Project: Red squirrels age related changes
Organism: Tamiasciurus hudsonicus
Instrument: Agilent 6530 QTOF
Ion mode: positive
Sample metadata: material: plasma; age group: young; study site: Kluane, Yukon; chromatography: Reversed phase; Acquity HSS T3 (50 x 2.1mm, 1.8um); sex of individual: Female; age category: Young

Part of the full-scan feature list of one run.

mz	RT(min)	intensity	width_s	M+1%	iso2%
649.331	23.92	1.2e4	5	38	50
566.877	23.92	1.1e4	4	-	-
848.562	23.92	9.3e3	3	97	-
631.352	23.92	8.4e3	6	43	-
575.365	23.92	7.7e3	3	65	-
442.321	23.92	4.8e3	4	48	-
323.678	23.92	4.3e3	4	46	-
682.482	23.92	4.1e3	3	-	-
688.331	23.92	4.0e3	4	65	-
314.195	23.92	3.2e3	3	-	-
969.150	23.92	2.9e3	2	-	-
764.529	23.92	2.7e3	8	-	-
642.328	23.92	2.6e3	3	-	-
434.144	23.92	5.1e3	4	38	-
576.863	23.92	3.9e3	4	-	-
379.219	23.92	3.1e3	3	-	-
847.564	23.92	3.0e3	3	87	-
831.575	23.93	1.7e4	3	97	-
834.067	23.93	6.2e3	3	35	-
294.179	23.93	4.3e3	6	29	-
952.150	23.93	2.8e3	3	103	-
692.532	23.93	2.6e3	3	-	-
823.576	23.94	1.7e4	3	100	-
313.691	23.94	7.2e3	6	-	-
567.870	23.94	5.4e3	4	86	-
537.416	23.94	3.8e3	5	-	-
738.516	23.94	3.7e3	3	-	-
940.150	23.94	2.7e3	3	136	-
558.379	23.95	1.7e4	4	57	-
815.580	23.95	1.6e4	3	103	-
672.336	23.95	6.6e3	5	56	-
550.388	23.96	1.6e4	3	32	8
983.736	23.96	1.1e4	4	74	-
314.683	23.96	9.0e3	4	37	-
752.525	23.96	8.7e3	9	-	-
550.881	23.96	8.2e3	3	61	-
305.695	23.96	4.7e3	4	38	-
386.122	23.96	4.2e3	6	-	-
431.355	23.96	3.6e3	3	-	-
633.336	23.97	1.4e4	4	38	46
615.363	23.97	1.1e4	4	33	16
626.331	23.97	6.3e3	5	-	-
627.340	23.97	5.1e3	8	47	34
315.681	23.97	4.6e3	4	37	-
562.451	23.97	4.2e3	7	45	-
623.319	23.97	2.9e3	6	-	-
700.572	23.98	4.7e3	4	-	-
621.373	23.98	4.1e3	4	-	-
611.350	23.98	3.6e3	4	45	50
715.577	23.98	1.5e4	4	47	13
590.479	23.98	4.5e3	6	42	-
792.556	23.98	3.1e3	4	-	-
723.556	23.98	2.8e3	5	-	-
726.544	23.99	9.2e3	4	-	-
737.560	23.99	3.3e3	5	-	-
384.748	23.99	2.8e3	5	54	-
608.998	23.99	2.7e3	14	-	-
826.545	24.00	1.2e4	8	-	-
421.755	24.00	4.4e3	5	61	-
664.527	24.00	3.4e3	4	-	-
769.557	24.00	3.2e3	5	-	-
187.983	24.00	2.7e3	8	-	-
176.953	24.01	5.0e3	7	-	-
655.491	24.01	4.1e3	9	-	-
185.108	24.01	3.2e3	8	-	-
874.785	24.02	5.5e3	4	53	-
872.770	24.02	5.0e3	5	72	-
133.930	24.02	4.0e3	8	-	-
898.775	24.02	2.8e3	4	-	-
933.785	24.02	2.8e3	4	66	-
899.738	24.02	2.8e3	5	-	-
903.746	24.03	1.5e4	4	60	33
409.755	24.03	1.1e4	4	-	-
659.525	24.03	7.0e3	4	43	-
907.773	24.03	6.2e3	4	65	34
702.548	24.03	4.9e3	4	-	-
783.565	24.03	3.9e3	9	-	-
917.730	24.03	3.9e3	4	63	50
64.017	24.03	2.7e3	6	-	-
718.541	24.03	5.1e3	4	-	-
738.517	24.03	4.2e3	3	52	-
188.981	24.03	3.7e3	4	-	-
740.525	24.03	3.7e3	4	-	-
290.927	24.03	2.7e3	6	-	-
876.552	24.04	9.9e3	3	50	-
836.500	24.04	8.3e3	2	57	-
832.550	24.05	1.5e4	2	50	-
854.570	24.05	1.3e4	4	56	30
589.248	24.05	1.2e4	4	46	-
846.525	24.05	7.0e3	3	52	-
858.490	24.05	4.8e3	3	62	101
840.510	24.05	4.5e3	3	58	33
405.742	24.05	3.7e3	4	-	-
897.489	24.05	3.7e3	3	67	-
848.504	24.05	3.1e3	3	-	-
791.031	24.05	2.9e3	3	88	-
796.525	24.05	2.8e3	4	71	-
760.540	24.05	2.6e3	5	-	-
424.760	24.05	2.6e3	3	-	-
476.316	24.06	1.2e4	5	31	-
